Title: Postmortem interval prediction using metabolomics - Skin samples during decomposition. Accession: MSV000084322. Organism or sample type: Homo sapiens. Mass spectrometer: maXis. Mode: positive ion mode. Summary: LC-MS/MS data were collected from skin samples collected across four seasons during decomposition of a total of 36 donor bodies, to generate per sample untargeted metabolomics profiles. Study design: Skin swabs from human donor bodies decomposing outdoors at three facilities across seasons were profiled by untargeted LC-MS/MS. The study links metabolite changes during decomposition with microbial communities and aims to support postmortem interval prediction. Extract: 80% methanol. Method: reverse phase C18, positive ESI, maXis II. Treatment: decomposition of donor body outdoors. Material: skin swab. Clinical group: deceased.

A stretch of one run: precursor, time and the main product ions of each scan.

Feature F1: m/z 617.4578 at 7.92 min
strong (>30%): 615.4177 617.4561
medium (5-30%): 125.1285 129.0168 135.0744 161.1381 209.1431 217.1684 225.0795 289.1935 294.2079 298.2539 301.0653 317.1648 327.1742 405.2942 427.3654 499.3292 598.4734 601.4731 615.3615 615.4875

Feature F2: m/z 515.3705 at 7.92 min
strong (>30%): 515.3666
medium (5-30%): 174.1299 187.1558 191.1787 192.1474 203.1807 227.1811 247.1176 247.1674 248.1740 259.1549 275.1999 311.2551 395.3328 437.3424 455.3613 456.3225 512.4252 513.3188 513.3550 513.3860 513.4263

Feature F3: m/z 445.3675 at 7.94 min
strong (>30%): 259.2065 297.2225 427.3633 443.3342
medium (5-30%): 85.1041 121.0975 171.1207 191.1079 199.1542 241.1553 271.2152 284.1946 303.2191 313.1874 393.3554 409.3336 410.3543 411.3229 411.3752 425.3326 429.3778 430.3682

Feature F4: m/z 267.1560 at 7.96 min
strong (>30%): 267.1553
medium (5-30%): 109.1016 161.1387 221.1463 247.2250
weak (<5%): 232.1670

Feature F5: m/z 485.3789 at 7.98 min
strong (>30%): 485.3768
medium (5-30%): 483.3664
weak (<5%): 95.0855 114.0567 126.0816 135.1154 158.1121 185.1125 191.1231 206.1111 208.9585 211.1920 222.1759 227.1110 229.1085 279.2146 422.3558 448.3815 465.3627 467.3816 482.3455 483.3340

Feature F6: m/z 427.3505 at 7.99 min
strong (>30%): 93.0640 96.0890 107.0831 110.1088 123.0985 133.1010 171.1144 173.0864 179.0556 185.1043 205.2011 217.1952 229.1218 241.2160 269.1899 270.2268 343.2714 390.3360 407.3669 409.3158 410.3421 425.3446

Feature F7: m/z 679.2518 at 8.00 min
strong (>30%): 337.1045 365.1351
medium (5-30%): 338.1072 366.1260 366.1401 367.1386 677.4626
weak (<5%): 133.0816 251.1285 325.2621 407.1774 675.4329 676.4396 676.4853

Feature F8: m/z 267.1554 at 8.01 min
strong (>30%): 97.1023 135.1223 155.1860 157.1599 249.1066 249.1514 250.1644 265.1400 265.2358

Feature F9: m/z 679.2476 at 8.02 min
strong (>30%): 337.0996 365.1325
medium (5-30%): 339.0997 366.1331 677.4225 677.4952
weak (<5%): 183.0970 237.1328 273.1881 297.2138 336.9977 337.0323 338.1073 366.0800 367.1429 369.2328 455.3300 557.4174 625.4688 676.3698 676.4341 677.3621

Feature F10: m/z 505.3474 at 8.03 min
strong (>30%): 150.1271 175.1462 303.2232 361.2645 461.4257 485.4037 502.3581 503.3576
medium (5-30%): 100.1071 159.0510 195.1378 211.2043 224.1544 237.0226 250.1524 250.2188 279.1891 287.2062 295.2353 304.2046 362.2677 375.2847

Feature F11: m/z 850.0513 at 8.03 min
strong (>30%): 207.1427 505.3475 807.9980 847.5886 848.5253 850.0524
medium (5-30%): 215.1866 236.9650 248.9180 365.1004 441.3340 451.3333 505.2797 507.3275 537.3806 565.3918 661.4064 808.9459 809.0081 847.4365 847.4874 847.5248

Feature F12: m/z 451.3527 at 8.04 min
strong (>30%): 189.1591 451.3518
medium (5-30%): 109.0946 121.1007 123.1176 137.1364 145.0826 160.1192 177.1621 201.1518 202.1570 203.1642 229.1569 229.1968 241.1809 248.1673 279.1848 348.2957 391.3185 404.2816 436.3490 449.3789

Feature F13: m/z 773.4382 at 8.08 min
strong (>30%): 459.3211 460.3246
medium (5-30%): 337.1042 338.1049 459.2350
weak (<5%): 337.0468 461.3313

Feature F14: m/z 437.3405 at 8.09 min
strong (>30%): 437.3389
weak (<5%): 91.0582 105.0682 123.0763 159.0878 175.0986 179.0657 187.1492 239.1462 240.0310 245.1932 271.2041 283.1786 283.2204 283.2453 289.2136 293.2236 295.2335 351.2701 398.3422 399.2159 435.2620

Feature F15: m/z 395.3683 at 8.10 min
strong (>30%): 95.0840 99.0667 131.0893 132.1040 133.0732 137.1353 159.1118 183.1798 200.1493 212.1777 213.1488 227.1786 229.2120 255.1872 259.1987 261.1658 275.2709 298.2552 377.2403 377.3139 393.2995 393.3387

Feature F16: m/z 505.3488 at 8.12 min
strong (>30%): 505.3443
medium (5-30%): 159.1134 166.1093 193.1083 207.1383 225.1189 226.1489 249.2255 271.1919 340.2858 427.3775 463.2733 463.3025 463.3299 463.3592 465.3411 481.3586 502.3610 503.2476 503.3177 503.3690
weak (<5%): 183.0777

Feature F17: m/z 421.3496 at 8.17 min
strong (>30%): 135.1169 141.0730 166.1723 168.0470 177.0042 180.9896 215.1817 233.1872 237.1688 239.1622 243.0828 243.2100 258.0534 263.2468 284.1654 303.2200 311.1489 367.1503 367.1771 385.2415 419.2580 419.3000

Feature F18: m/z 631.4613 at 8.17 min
strong (>30%): 195.0988 221.1122 319.2173 629.3860 629.4449 631.4535
medium (5-30%): 204.1749 249.1101 263.1012 263.2418 277.1424 277.2162 291.2028 318.2222 334.2372 335.2187 335.2545 337.2654 349.2465 611.4678 616.4464 628.4690

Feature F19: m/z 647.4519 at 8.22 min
strong (>30%): 291.1913 337.1006 645.4681 647.4471
medium (5-30%): 207.1005 249.1418 277.1782 292.1817 305.1680 317.1679 333.1842 333.2059 335.1870 336.1784 338.1026 349.2366 351.1490 351.2330 383.2053 391.2116 644.4413 645.3871

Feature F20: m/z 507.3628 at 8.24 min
strong (>30%): 507.3642
medium (5-30%): 175.0775 183.1934 193.0331 210.1821 263.1547 313.2768 394.8394 467.3611 505.3493 505.3877
weak (<5%): 159.1027 178.1115 205.0870 207.0460 207.0948 229.1093 259.1867 314.2564 326.1921 336.2519 504.3314

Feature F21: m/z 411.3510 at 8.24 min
strong (>30%): 157.1146 291.1301 393.3284 394.3280 409.3436 411.3550
medium (5-30%): 109.1005 137.1283 138.0502 140.9968 165.0862 173.0940 175.1394 235.2365 236.1626 237.2014 238.2277 354.2465 365.3731 368.9729 369.1921 369.3664

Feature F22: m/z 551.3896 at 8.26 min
strong (>30%): 551.3876
medium (5-30%): 236.2042 269.1392 363.3065 549.3160 549.3638
weak (<5%): 121.0740 134.0573 207.1861 209.0581 209.0823 223.0833 263.1665 295.2212 313.1995 313.2643 373.3170 378.2853 491.2960 510.3499 548.3427 549.2886

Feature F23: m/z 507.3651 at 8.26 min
strong (>30%): 507.3665
medium (5-30%): 97.0973 133.0928 147.1199 195.1045 213.1372 235.1323 265.2574 322.2656 349.2093 505.3398 505.3951
weak (<5%): 169.1083 208.1393 225.1083 251.1336 265.2113 310.2201 355.2875 371.2630 449.3265 492.4030

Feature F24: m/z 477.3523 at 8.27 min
strong (>30%): 145.1041 166.1088 167.0736 191.1903 303.2228 457.2965 475.3166 475.3721
medium (5-30%): 173.1112 201.0430 305.2293 305.2675 331.2456 336.3160 361.3196 417.3318 441.4075 458.3583 474.3205 474.3571 474.5677 475.2752

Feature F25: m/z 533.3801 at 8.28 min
strong (>30%): 533.3799
medium (5-30%): 531.3739 531.4127
weak (<5%): 86.0969 123.0846 167.0662 185.1104 196.1138 239.1336 242.2070 247.1745 251.1225 269.2155 299.2552 316.3150 340.2220 351.2402 415.3378 517.3752 518.3669 530.5159 531.3036

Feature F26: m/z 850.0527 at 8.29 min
strong (>30%): 808.0002
medium (5-30%): 172.1226 207.0925 252.1212 322.2455 337.0974 439.3385 520.1990 533.3776 534.3906 676.0084 791.5865 807.8969 808.9971 834.6025 846.5972 847.4527 847.5196 847.5775 847.6359 848.5399 850.0572

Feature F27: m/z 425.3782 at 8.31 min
strong (>30%): 95.0861 97.0658 107.0894 109.1031 125.0595 138.0811 147.0996 147.1250 163.1477 189.1679 191.1804 203.1812 207.1726 217.1923 219.2002 231.2093 245.2235 269.1943 271.2456 289.2496 339.2780 341.2599

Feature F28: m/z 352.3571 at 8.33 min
strong (>30%): 352.3524
medium (5-30%): 83.0901 98.9726 111.1103 226.2030 306.9519
weak (<5%): 169.0977 170.1577 212.1649 212.1922 219.1217 222.1878 245.0827 246.1795 264.2599 275.2618 309.8517 312.2566 312.3233 333.1964 336.3065

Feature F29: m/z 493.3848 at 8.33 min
strong (>30%): 491.3327 493.3854
medium (5-30%): 109.0795 109.1006 119.0880 155.1030 161.1279 189.0875 209.1203 215.1306 219.1331 231.0423 243.1952 247.2278 319.2216 337.0792 376.2545 401.3362 403.2363 455.3863 475.3780 491.3881

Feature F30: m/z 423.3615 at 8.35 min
strong (>30%): 109.0995 151.1570 161.1302 164.1561 185.0935 191.1497 191.1793 203.1783 205.1875 207.1732 216.1763 217.1927 232.2200 241.1995 245.1883 257.2021 283.2529 306.1417 329.2776 341.2822 405.3553 421.3359
